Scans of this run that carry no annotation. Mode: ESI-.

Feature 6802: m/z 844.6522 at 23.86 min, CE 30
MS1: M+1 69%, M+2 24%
86.8964 746
91.0835 746
91.1276 678
97.0914 686
102.9793 690
148.8918 655
210.9430 956
569.8417 771
644.0610 739
710.9421 803
769.8392 999

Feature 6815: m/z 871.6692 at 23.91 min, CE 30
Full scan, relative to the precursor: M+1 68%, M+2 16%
61.9883 999
78.9594 42
152.9968 75
281.2488 37
282.2526 21
365.3432 68
366.3469 65

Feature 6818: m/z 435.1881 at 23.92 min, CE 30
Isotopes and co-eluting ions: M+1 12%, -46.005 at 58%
57.0344 726
80.9499 418
87.0094 999
87.0410 444
97.0813 443
99.0462 817
162.0144 460
197.1751 424
227.9218 444
245.2277 396
277.2959 399
310.9915 736

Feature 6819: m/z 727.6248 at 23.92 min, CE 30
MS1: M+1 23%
61.9883 999
79.0154 30
151.1877 26
175.0624 27
239.8568 26
251.7942 27
274.1669 26
281.7644 27
302.1283 26
302.8785 31
384.1848 26
438.3112 30
502.1772 29
682.4368 30

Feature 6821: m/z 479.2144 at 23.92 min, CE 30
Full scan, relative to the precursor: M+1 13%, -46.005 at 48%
51.0339 108
69.0415 999
171.1607 115
243.2199 100
287.7590 111
314.9893 118
350.1495 125

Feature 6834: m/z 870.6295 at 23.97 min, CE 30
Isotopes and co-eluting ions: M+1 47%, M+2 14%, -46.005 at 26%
61.9882 86
69.0677 39
78.9594 279
96.9706 43
152.9968 512
253.2175 23
281.2488 388
365.3430 999
366.3464 36
393.3741 61
417.2409 37
501.3354 144
519.3462 76

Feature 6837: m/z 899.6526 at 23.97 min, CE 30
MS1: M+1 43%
89.0251 41
112.9867 999
467.9904 22
771.6432 90

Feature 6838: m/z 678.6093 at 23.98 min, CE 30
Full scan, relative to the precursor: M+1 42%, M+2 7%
58.0298 288
109.1483 315
132.1583 271
170.1044 271
216.0950 277
256.7528 343
355.1852 294
368.2672 285
376.3589 499
390.3741 999
405.4283 312
473.8148 311
632.6019 455

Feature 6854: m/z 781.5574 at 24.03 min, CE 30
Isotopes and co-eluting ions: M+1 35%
78.9594 48
124.9893 45
136.0414 36
209.9768 39
252.9269 36
281.0654 40
333.2804 54
462.4445 41
601.5339 999
602.5394 43
639.6689 50
648.6623 50

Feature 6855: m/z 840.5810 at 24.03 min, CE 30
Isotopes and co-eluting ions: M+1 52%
140.0128 43
196.0385 63
253.2179 269
281.2485 999
283.2643 53
309.2792 42
309.8011 40
311.2958 279
372.2341 44
397.3043 43
529.8574 43
646.3760 46
715.7759 47
803.2525 41

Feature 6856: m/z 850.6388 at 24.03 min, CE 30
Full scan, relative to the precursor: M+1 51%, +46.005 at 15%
61.9882 180
171.8011 56
279.2333 822
281.2487 999
282.2516 64
333.2804 240
389.3426 423
391.3591 274
420.0349 58
560.5858 56
584.5959 54
745.4321 54
771.9834 51
801.5814 53

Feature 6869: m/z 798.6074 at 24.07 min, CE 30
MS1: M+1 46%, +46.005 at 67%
168.0439 311
253.2175 607
279.2341 88
281.2489 999
282.2529 82
283.2645 400
335.2962 836
337.3110 105
365.3430 125
401.9212 83
418.3663 81
458.2899 84
755.1557 79
755.2411 91

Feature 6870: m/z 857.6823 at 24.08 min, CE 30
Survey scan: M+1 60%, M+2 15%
78.9594 372
122.9863 33
168.0440 999
797.6591 957
798.6634 80

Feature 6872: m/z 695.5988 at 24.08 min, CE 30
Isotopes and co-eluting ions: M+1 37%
61.9883 999

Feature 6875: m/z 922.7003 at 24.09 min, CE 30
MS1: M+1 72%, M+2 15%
112.9869 87
259.2430 103
303.2333 999
304.2368 26
357.2800 23
558.4302 65
576.4433 134

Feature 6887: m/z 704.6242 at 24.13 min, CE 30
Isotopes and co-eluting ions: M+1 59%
60.9755 240
64.0722 265
85.9322 239
88.0729 215
112.9867 999
220.2011 251
235.2069 290
306.7772 223
356.3605 257
381.9205 234
404.3900 930
435.7494 250
564.7256 301

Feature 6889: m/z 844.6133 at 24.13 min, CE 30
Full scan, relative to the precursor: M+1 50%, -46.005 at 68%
61.9344 57
78.9594 388
152.9969 556
227.8209 65
255.2330 499
283.2647 60
332.7986 57
337.3119 231
339.3279 64
365.3426 999
391.2263 67
501.3346 118
519.3432 68
532.9668 69

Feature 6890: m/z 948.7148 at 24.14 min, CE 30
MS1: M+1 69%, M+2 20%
112.9869 56
197.1700 26
249.0051 25
285.2604 43
303.2328 29
329.2491 999
348.0892 28
546.8361 24
576.4420 145
702.0558 25
906.6777 30

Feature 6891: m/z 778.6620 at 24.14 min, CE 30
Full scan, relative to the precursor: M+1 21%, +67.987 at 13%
67.0564 79
87.0094 999
120.9386 84
120.9431 88
127.0411 188
144.9923 145
145.0517 967
170.9343 80
227.9143 150
255.2332 195
308.8666 79
325.6902 84
532.3707 93
596.7729 93

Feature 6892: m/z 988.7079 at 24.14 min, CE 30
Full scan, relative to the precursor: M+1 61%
168.0437 50
197.8788 54
252.7164 57
283.2430 366
327.2331 641
393.3742 999
394.3779 70
457.3635 50
495.4047 48
508.8890 53
618.4554 76
694.6561 64
710.1855 60
824.4651 66

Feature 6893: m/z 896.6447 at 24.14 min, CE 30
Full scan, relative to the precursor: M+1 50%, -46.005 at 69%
78.9594 321
112.9867 84
152.9968 625
227.7948 57
281.2489 399
312.9963 49
331.2631 85
391.3585 999
393.3746 63
517.1018 48
527.3488 88
612.3170 47
733.8309 53
789.4849 47

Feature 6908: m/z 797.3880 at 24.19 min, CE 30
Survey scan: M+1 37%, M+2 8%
61.9883 999
69.9269 71
168.0435 24
361.3116 55

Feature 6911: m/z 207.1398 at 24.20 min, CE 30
92.9965 16
103.9213 54
118.9941 141
123.9473 17
143.0135 33
162.9838 686
163.0047 35
166.9934 44
181.0105 17
186.9997 65
207.1396 999

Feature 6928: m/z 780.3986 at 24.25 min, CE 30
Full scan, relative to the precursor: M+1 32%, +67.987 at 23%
102.1396 569
119.0755 450
122.0789 472
292.0838 454
305.2487 999
326.2491 505

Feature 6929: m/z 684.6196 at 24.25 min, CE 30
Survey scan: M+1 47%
61.9882 835
65.0570 483
87.0094 514
98.9274 469
187.1273 416
267.2335 944
339.3271 559
352.1186 433
382.3693 952
394.3693 999
518.1722 525
617.7107 456
624.3903 419
638.6104 906

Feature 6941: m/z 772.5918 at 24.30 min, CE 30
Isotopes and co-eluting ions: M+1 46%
55.0321 52
64.0039 55
67.0430 55
140.0126 58
214.7791 56
253.2175 999
281.2480 108
283.2642 81
309.2801 292
334.1420 59
339.3274 420
350.7054 52
434.8233 53
486.9734 51

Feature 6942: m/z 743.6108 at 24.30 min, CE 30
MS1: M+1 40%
78.9594 316
140.0128 999
281.2483 56
295.2643 31
323.2957 23
743.6106 439

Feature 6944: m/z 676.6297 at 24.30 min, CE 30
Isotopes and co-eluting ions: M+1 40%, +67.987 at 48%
73.9542 704
127.0862 675
131.8577 831
162.1393 683
191.2217 744
274.0659 884
278.1243 726
287.7118 999
334.7297 761
621.9227 992

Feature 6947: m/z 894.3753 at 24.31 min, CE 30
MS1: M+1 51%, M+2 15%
115.9217 999
152.9965 75
158.9762 302
197.2002 52
280.9842 54
303.2330 285
337.7069 54
367.3578 66
385.3720 64
392.2014 55
640.5853 66
729.8522 56
760.1525 72
792.6561 69

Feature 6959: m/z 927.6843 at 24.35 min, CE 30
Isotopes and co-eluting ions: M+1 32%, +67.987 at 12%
112.9867 999
113.9922 32
176.0049 33
270.9930 30
275.0722 26
279.2336 112
299.7404 30
316.3585 29
507.3693 28
773.1713 30
799.6788 95
850.7422 32
859.4148 39
912.2812 28

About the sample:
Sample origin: Homo sapiens
Instrument: Thermo Q Exactive Orbitrap
Study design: Untargeted lipidomics of MiaPaCa-2 pancreatic cancer cells compared between control and cystine limitation stress adapted (CLSA) cells. The study asks how chronic cystine limitation reprograms lipid metabolism.
Run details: strain: MiaPaCa-2; material: pancreatic cancer cells; extract: methanol/MTBE/water lipid extraction (upper MTBE phase); chromatography: Reversed phase; Cadenza CD-C18 HPLC column (3.0 μm) 2.0 mm i.d. x 150 mm length (Imtakt, CD025)
Dataset: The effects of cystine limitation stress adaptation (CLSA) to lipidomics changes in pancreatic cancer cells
